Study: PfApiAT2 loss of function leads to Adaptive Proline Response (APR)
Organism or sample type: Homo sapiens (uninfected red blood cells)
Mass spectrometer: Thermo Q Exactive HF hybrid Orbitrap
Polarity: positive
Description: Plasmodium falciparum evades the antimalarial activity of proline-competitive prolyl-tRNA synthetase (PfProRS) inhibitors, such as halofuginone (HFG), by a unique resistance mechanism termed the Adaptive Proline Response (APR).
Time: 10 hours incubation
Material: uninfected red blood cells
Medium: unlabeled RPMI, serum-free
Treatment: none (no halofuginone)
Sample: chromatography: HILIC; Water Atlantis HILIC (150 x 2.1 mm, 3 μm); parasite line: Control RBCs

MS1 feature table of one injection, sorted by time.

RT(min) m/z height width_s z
1.66 73.827 4.3e5 2 -
1.66 488.394 3.1e5 4 1
1.67 70.810 5.5e5 1 -
1.67 447.346 4.2e5 3 1
1.67 683.365 4.8e5 4 1
1.67 399.346 4.4e5 5 1
1.67 479.280 3.2e5 9 -
1.68 419.315 1.0e6 5 1
1.68 468.389 3.8e5 2 1
1.68 70.809 2.4e5 2 -
1.68 682.362 1.3e6 6 -
1.68 71.086 7.8e5 2 1
1.68 70.810 6.9e5 1 -
1.68 72.702 6.0e5 5 -
1.68 634.649 2.7e5 3 1
1.69 429.240 7.4e5 4 1
1.69 372.318 3.8e5 5 1
1.70 113.133 7.7e5 3 1
1.71 167.034 1.8e6 5 1
1.71 371.315 1.8e6 5 -
1.71 71.086 9.8e5 2 1
1.71 431.234 7.0e5 4 1
1.71 190.050 6.5e5 5 1
1.71 560.386 5.6e5 5 1
1.71 261.148 4.0e5 5 1
1.71 465.338 3.3e5 6 -
1.71 121.029 2.9e5 5 -
1.71 259.190 2.4e5 7 -
1.71 377.228 4.7e5 4 -
1.72 420.277 1.5e6 4 -
1.72 378.230 3.3e5 3 -
1.72 518.339 3.3e5 4 1
1.73 379.237 1.5e6 5 1
1.73 329.159 1.3e6 3 1
1.73 71.086 7.2e5 1 -
1.73 172.115 4.1e5 7 -
1.73 431.351 3.4e5 4 1
1.73 249.185 3.3e5 8 -
1.73 273.096 2.9e5 4 -
1.73 479.373 2.7e5 5 -
1.73 411.171 2.6e5 3 -
1.73 361.222 1.1e6 3 1
1.73 436.342 9.1e5 6 1
1.73 420.332 4.9e5 4 1
1.73 259.154 3.3e5 3 1
1.74 71.085 5.2e5 1 -
1.74 545.350 2.6e5 3 1
1.75 484.254 6.1e5 3 1
1.75 251.047 5.5e5 4 -
1.75 364.214 4.2e5 4 -
1.75 475.297 3.5e5 3 1
1.75 369.124 3.1e5 4 1
1.75 345.256 2.2e5 3 -
1.75 205.086 5.8e5 4 1
1.76 343.153 6.6e5 3 1
1.76 165.087 3.1e5 8 -
1.77 149.060 7.3e5 3 1
1.77 327.078 2.3e5 2 -
1.78 299.258 3.7e5 4 1
1.78 295.226 2.5e5 11 1
1.78 553.390 1.0e6 2 1
1.78 375.181 5.3e5 4 1
1.78 469.365 3.9e5 3 1
1.78 351.206 3.4e5 4 -
1.78 269.247 3.3e5 2 -
1.78 576.465 2.5e5 3 1
1.78 512.416 2.5e5 2 1
1.79 323.175 1.5e6 4 1
1.79 594.160 1.3e6 2 1
1.79 307.096 6.3e5 2 1
1.79 294.951 4.7e5 5 -
1.79 463.377 3.7e5 7 1
1.79 525.180 3.6e5 4 -
1.79 122.081 2.4e5 7 -
1.79 272.969 1.6e6 4 -
1.79 599.116 5.0e5 3 1
1.79 542.207 2.9e5 5 1
1.79 399.325 2.3e5 6 -
1.80 659.287 4.8e5 3 -
1.80 200.972 1.0e6 5 -
1.80 265.003 1.4e6 4 -
1.80 383.366 1.1e6 3 1
1.80 385.346 7.4e5 5 1
1.80 257.226 5.9e5 2 1
1.80 149.132 5.9e5 3 1
1.80 203.179 5.6e5 3 -
1.80 81.070 3.6e5 1 -
1.80 205.195 3.5e5 3 -
1.80 313.289 3.1e5 3 -
1.80 217.195 3.0e5 3 -
1.81 161.132 1.4e6 3 1
1.81 397.382 1.1e6 3 1
1.81 243.210 1.1e6 3 1
1.81 147.117 9.7e5 2 1
1.81 383.330 9.2e5 5 1
1.81 175.148 8.8e5 3 1
1.81 135.117 8.6e5 3 -
1.81 569.316 7.7e5 3 1
1.81 121.102 7.4e5 3 1
1.81 367.336 5.8e5 3 1
1.81 219.210 5.3e5 3 1
1.81 189.164 5.1e5 3 1
1.81 381.351 4.8e5 3 1
1.81 92.336 4.6e5 3 -
1.81 233.226 3.9e5 3 1
1.81 502.244 3.4e5 4 1
1.81 119.086 2.9e5 3 -
1.81 229.195 2.9e5 2 -
1.81 396.370 2.8e5 2 -
1.81 273.257 2.7e5 2 -
1.81 163.148 2.6e5 3 -
1.81 133.101 2.5e5 3 -
1.81 287.273 2.5e5 3 -
1.81 359.159 2.4e5 3 -
1.81 179.179 2.3e5 3 -
1.81 395.366 5.5e5 3 -
1.81 259.242 3.5e5 3 1
1.81 285.257 2.5e5 3 -
1.81 215.179 2.3e5 2 -
1.82 616.176 7.3e5 2 1
1.82 182.962 6.1e5 4 -
1.82 661.156 5.1e5 2 1
1.82 81.070 3.7e5 1 -
1.82 247.242 2.6e5 3 -
1.82 462.202 1.4e6 4 1
1.82 181.949 3.2e5 4 -
1.83 409.331 9.4e5 2 1
1.83 625.318 1.2e6 3 1
1.83 620.363 9.0e5 3 1
1.84 457.329 3.5e5 3 1
1.84 449.148 2.0e6 4 1
1.84 417.336 7.3e5 6 1
1.84 606.348 4.1e5 3 1
1.84 550.269 4.0e5 3 1
1.84 438.158 3.4e5 3 1
1.84 676.658 3.1e5 3 1
1.84 327.133 2.5e5 3 -
1.84 658.648 2.4e5 3 1
1.85 277.128 1.3e6 4 1
1.85 203.091 7.8e5 4 1
1.85 674.643 7.8e5 3 1
1.85 157.049 5.8e5 4 -
1.85 656.633 5.4e5 3 1
1.85 611.303 5.4e5 3 1
1.85 522.238 5.4e5 3 1
1.85 104.107 3.6e5 2 -
1.85 279.112 7.9e5 5 -
1.85 299.139 4.7e5 7 1
1.85 418.176 3.5e5 5 -
1.85 345.144 2.5e5 2 -
1.86 670.610 2.0e6 3 1
1.86 563.265 5.7e5 3 1
1.86 654.617 4.3e5 3 1
1.86 614.550 3.3e5 3 1
1.86 596.540 2.5e5 3 1
1.86 671.270 2.4e5 6 1
1.86 329.149 7.8e5 3 1
1.86 672.629 7.0e5 3 1
1.86 72.069 4.2e5 3 -
1.86 70.067 3.0e5 2 -
1.87 71.845 5.4e5 3 -
1.87 616.602 3.7e5 3 1
1.87 655.275 3.3e5 5 1
1.87 71.956 2.4e5 2 -
1.87 644.597 1.5e6 3 1
1.87 626.586 1.1e6 3 1
1.87 597.270 1.1e6 3 1
1.87 98.984 7.3e5 3 -
1.88 211.109 1.3e6 3 1
1.88 155.047 5.4e5 3 -
1.88 634.612 4.3e5 4 1
1.88 297.242 3.3e5 6 1
1.88 666.579 3.0e5 4 1
1.88 448.186 2.8e5 5 1
1.88 174.149 2.4e5 3 -
1.88 620.597 2.1e6 3 1
1.88 602.587 1.6e6 3 1
1.88 415.232 3.0e5 4 -
1.89 618.581 6.3e5 3 1
1.89 210.112 6.1e5 3 -
1.89 455.225 6.1e5 4 -
1.89 600.571 5.6e5 3 1
1.89 657.255 4.9e5 4 1
1.89 642.579 4.0e5 4 1
1.89 450.269 3.2e5 4 -
1.89 269.211 3.5e5 5 -
1.90 508.208 1.1e6 3 1
1.90 178.086 1.1e6 3 1
1.90 432.191 8.4e5 4 1
1.90 401.341 6.0e5 4 1
1.90 454.173 2.3e5 6 -
1.90 663.242 1.1e6 4 1
1.90 510.224 4.2e5 2 1
1.90 625.265 4.0e5 8 1
1.90 301.118 3.5e5 2 -
1.90 71.250 2.4e5 2 -
1.90 441.209 2.3e5 3 -
1.91 633.231 7.0e5 4 1
1.91 566.550 3.9e5 2 1
1.91 548.541 3.3e5 2 1
